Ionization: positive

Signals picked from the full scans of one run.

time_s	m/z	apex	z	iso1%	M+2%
26	158.959	8.4e1	-	-	-
30	141.957	1.4e2	-	-	-
39	158.962	7.7e1	-	-	-
42	410.918	1.2e2	-	-	-
42	269.948	9.8e1	-	-	-
42	415.873	9.3e1	-	-	-
42	296.939	7.4e1	-	-	-
43	182.958	5.3e2	-	-	-
43	640.876	4.4e2	-	-	-
43	638.873	3.6e2	-	-	-
43	112.004	3.2e2	-	-	-
43	639.875	3.1e2	-	-	-
43	641.871	3.0e2	-	-	-
43	382.924	2.5e2	-	-	-
43	642.870	2.3e2	-	-	-
43	224.988	2.2e2	-	-	-
43	184.959	2.0e2	-	-	-
43	268.945	2.0e2	-	-	-
43	671.826	1.9e2	-	-	-
43	413.875	1.7e2	-	-	-
43	183.962	1.6e2	-	-	-
43	643.859	1.3e2	1	58	-
43	414.883	1.1e2	-	-	-
43	299.898	8.6e1	-	-	-
43	612.877	8.3e1	-	-	-
43	231.923	8.0e1	-	-	-
43	525.898	7.6e1	-	-	-
43	109.998	7.8e2	-	-	-
43	223.984	5.6e2	-	-	-
43	200.969	3.5e2	-	-	-
43	111.007	3.3e2	-	-	-
43	225.986	2.0e2	1	21	-
43	213.913	1.9e2	-	-	-
43	254.937	1.9e2	-	-	-
43	140.960	1.9e2	-	-	-
43	114.987	1.6e2	-	-	-
43	383.923	1.5e2	-	-	-
43	151.034	1.2e2	-	-	-
43	385.919	9.3e1	-	-	-
43	524.894	8.4e1	-	-	-
43	112.967	7.2e1	-	-	-
44	202.969	1.2e2	-	-	-
44	128.019	1.4e2	-	-	-
47	460.764	3.5e2	-	-	-
47	526.751	2.3e2	-	-	-
47	274.871	1.6e2	-	-	-
47	796.599	1.1e2	-	-	-
47	458.762	8.0e2	-	-	-
47	632.640	4.5e2	-	-	-
47	548.683	2.6e2	-	-	-
47	800.560	2.5e2	-	-	-
47	802.563	2.2e2	-	-	-
47	972.475	9.0e1	-	-	-
48	290.841	2.6e3	1	6	36
48	206.877	1.6e3	-	-	-
48	542.721	1.0e3	1	8	54
48	122.921	9.9e2	-	-	-
48	208.883	5.7e2	-	-	-
48	124.922	2.0e2	-	-	-
48	374.807	1.6e2	-	-	-
48	880.556	1.1e2	-	-	-
48	462.762	9.4e1	-	-	-
49	208.970	9.4e2	-	-	-
49	251.028	3.9e2	-	-	-
49	175.114	6.6e2	-	-	-
49	222.029	1.2e2	-	-	-
50	104.100	5.3e2	-	-	-
50	185.030	3.5e2	-	-	-
51	174.891	1.4e2	-	-	-
51	186.015	1.3e2	-	-	-
51	148.054	5.9e2	-	-	-
51	102.053	1.6e2	-	-	-
52	104.069	1.5e2	-	-	-
52	147.073	3.5e2	-	-	-
52	215.015	7.8e1	-	-	-
53	455.110	6.6e2	-	-	-
53	219.025	1.1e2	-	-	-
54	138.052	2.9e2	-	-	-
54	457.101	1.6e2	-	-	-
55	293.057	1.1e3	-	-	-
55	263.012	4.9e2	1	11	-
55	203.146	1.8e2	-	-	-
55	148.058	2.8e2	-	-	-
56	490.172	3.4e2	1	21	-
56	116.068	3.1e2	-	-	-
56	543.122	1.4e3	1	24	14
56	276.115	6.3e2	-	-	-
56	705.177	4.7e2	-	-	-
56	127.036	3.5e2	-	-	-
56	145.048	2.2e2	-	-	-
56	289.087	1.4e2	-	-	-
56	163.057	1.4e2	-	-	-
56	361.130	1.2e2	-	-	-
56	123.053	1.2e2	-	-	-
56	326.111	1.1e2	-	-	-
57	348.066	3.5e2	-	-	-
57	343.121	2.9e2	1	13	-
57	277.107	1.7e2	-	-	-
57	306.127	7.4e1	-	-	-
57	1065.304	2.0e2	1	46	-
57	1407.408	1.5e2	-	-	-
57	514.121	7.7e1	-	-	-
57	696.208	7.6e1	2	80	-
57	1749.535	7.2e1	1	117	-
58	381.058	3.4e3	-	-	-
58	382.072	1.1e3	-	-	-
58	383.073	9.2e2	1	16	-
58	723.187	5.0e2	-	-	-
58	365.098	3.0e2	-	-	-
58	476.154	1.5e2	-	-	-
58	738.145	1.2e2	1	58	-
58	725.194	7.6e1	-	-	-
58	134.042	7.6e1	-	-	-
58	738.137	1.0e2	1	70	-
59	797.122	1.3e2	-	-	-
59	859.111	1.3e2	1	25	-
59	799.125	8.1e1	-	-	-
59	1139.232	7.4e1	-	-	-
59	460.195	1.8e2	-	-	-
59	517.002	1.1e2	-	-	-
60	118.084	1.3e2	-	-	-
71	276.116	1.3e2	-	-	-
78	118.084	1.7e2	-	-	-
78	484.111	2.0e2	-	-	-
78	217.126	1.0e2	-	-	-
79	146.089	1.0e2	-	-	-
85	133.031	1.4e2	-	-	-
86	150.056	2.1e2	-	-	-
89	462.972	1.8e2	-	-	-
89	461.968	1.1e2	-	-	-
90	169.009	3.4e2	1	11	-
90	242.987	3.0e2	-	-	-
90	449.970	1.4e2	-	-	-
90	113.021	1.2e2	-	-	-
90	125.022	1.1e2	-	-	-
90	141.015	8.4e1	-	-	-
90	143.033	8.2e1	-	-	-
90	222.059	8.5e1	-	-	-
91	437.976	1.9e2	-	-	-
91	393.980	1.7e2	-	-	-
91	129.016	1.5e2	-	-	-
91	438.984	1.3e2	-	-	-
92	139.001	1.4e2	1	9	-
92	155.032	7.2e1	-	-	-
93	337.084	4.1e2	2	31	-
96	130.048	9.8e1	-	-	-
109	322.079	6.7e2	1	23	-
109	643.161	5.9e2	1	31	18
109	322.586	2.1e2	-	-	-
109	130.047	1.7e2	-	-	-
109	514.118	1.7e2	-	-	-
109	696.070	8.7e1	-	-	-
109	538.121	7.3e1	-	-	-
110	332.128	1.7e2	-	-	-
111	113.033	2.4e2	-	-	-
113	182.074	7.0e2	-	-	-
113	165.049	4.7e2	-	-	-
113	613.151	3.7e2	1	22	16
113	136.073	2.8e2	-	-	-
113	183.081	1.0e2	-	-	-
113	307.074	3.4e2	2	29	-
113	346.053	1.8e2	-	-	-
113	484.114	1.1e2	-	-	-
113	147.044	9.1e1	-	-	-
113	123.042	9.1e1	-	-	-
113	308.080	8.7e1	-	-	-
114	101.022	1.4e2	-	-	-
114	407.996	1.1e2	-	-	-
114	289.970	7.7e1	-	-	-
116	170.044	7.6e1	-	-	-
118	348.066	3.2e2	-	-	-
119	269.105	7.0e2	1	18	-
119	136.057	5.4e2	1	11	-
123	132.093	6.7e2	-	-	-
123	133.105	1.1e2	-	-	-
123	152.055	9.4e1	-	-	-
128	334.158	1.7e2	-	-	-
130	229.153	9.4e1	-	-	-
131	261.140	8.3e1	-	-	-
132	261.143	9.6e1	-	-	-
143	374.108	1.6e2	-	-	-
153	167.086	2.2e2	-	-	-
153	121.082	1.4e2	-	-	-
153	131.048	8.5e1	1	10	-
157	368.094	7.5e1	-	-	-
159	384.109	1.0e2	-	-	-
159	369.998	7.5e1	-	-	-
160	203.133	7.5e1	-	-	-
163	220.115	2.9e2	-	-	-
164	219.133	1.5e2	-	-	-
167	219.045	1.1e2	-	-	-
171	219.047	8.8e1	-	-	-
173	158.960	9.1e1	-	-	-
175	235.141	2.6e2	-	-	-
176	319.132	1.3e2	-	-	-
183	298.093	2.8e2	1	18	-
184	158.961	9.0e1	-	-	-
186	235.141	3.5e2	-	-	-
191	158.959	9.0e1	-	-	-
192	205.093	4.5e2	-	-	-
